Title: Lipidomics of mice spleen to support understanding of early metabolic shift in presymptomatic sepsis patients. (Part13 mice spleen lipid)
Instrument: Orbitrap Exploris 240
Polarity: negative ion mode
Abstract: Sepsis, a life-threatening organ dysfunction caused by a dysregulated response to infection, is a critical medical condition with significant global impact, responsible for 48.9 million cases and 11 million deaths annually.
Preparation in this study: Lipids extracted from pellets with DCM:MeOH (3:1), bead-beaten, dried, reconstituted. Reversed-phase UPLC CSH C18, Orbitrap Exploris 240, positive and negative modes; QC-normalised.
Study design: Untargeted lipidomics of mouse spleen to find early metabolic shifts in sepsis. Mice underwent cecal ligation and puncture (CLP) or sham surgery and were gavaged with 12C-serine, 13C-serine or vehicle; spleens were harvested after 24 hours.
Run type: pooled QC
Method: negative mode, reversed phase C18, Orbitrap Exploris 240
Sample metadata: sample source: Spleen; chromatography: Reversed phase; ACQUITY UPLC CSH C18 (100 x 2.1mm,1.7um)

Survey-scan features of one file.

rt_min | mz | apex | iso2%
9.86 | 963.119 | 1.8e6 | 79
9.86 | 1037.120 | 1.2e6 | 88
9.86 | 1056.043 | 7.3e5 | 106
9.86 | 1041.125 | 6.6e5 | -
9.86 | 1047.014 | 6.2e5 | -
9.86 | 1051.010 | 3.4e5 | 26
9.87 | 880.607 | 1.1e6 | -
9.87 | 977.152 | 1.1e6 | 81
9.87 | 984.042 | 8.2e5 | 72
9.87 | 988.046 | 4.9e5 | 50
9.88 | 1028.160 | 1.5e6 | 30
9.88 | 982.044 | 7.0e5 | -
9.89 | 1048.012 | 1.0e6 | 56
9.89 | 966.112 | 9.0e5 | -
9.89 | 1046.013 | 7.1e5 | -
9.90 | 1139.154 | 6.5e5 | -
9.90 | 881.610 | 5.7e5 | -
9.90 | 1088.161 | 5.3e5 | 106
9.90 | 1063.135 | 4.7e5 | -
9.90 | 690.508 | 4.4e5 | -
9.90 | 1113.136 | 3.4e5 | -
9.91 | 976.133 | 2.8e5 | -
9.92 | 1141.154 | 7.3e5 | 33
9.92 | 1061.137 | 3.4e5 | -
9.92 | 736.528 | 2.8e5 | -
9.94 | 948.179 | 5.7e5 | 46
9.94 | 1114.136 | 3.7e5 | 68
9.94 | 1064.135 | 3.1e5 | 36
9.94 | 1198.030 | 2.7e5 | 71
9.95 | 968.103 | 6.0e5 | 51
9.95 | 793.554 | 4.0e5 | -
9.95 | 1032.091 | 3.1e5 | -
9.96 | 958.070 | 3.2e5 | 61
9.96 | 1044.119 | 2.7e5 | -
9.97 | 947.178 | 6.4e5 | -
9.98 | 221.842 | 3.1e5 | -
10.01 | 219.845 | 4.8e5 | -
10.04 | 1021.183 | 2.5e6 | -
10.04 | 1097.198 | 1.7e6 | 90
10.05 | 1019.182 | 1.9e6 | -
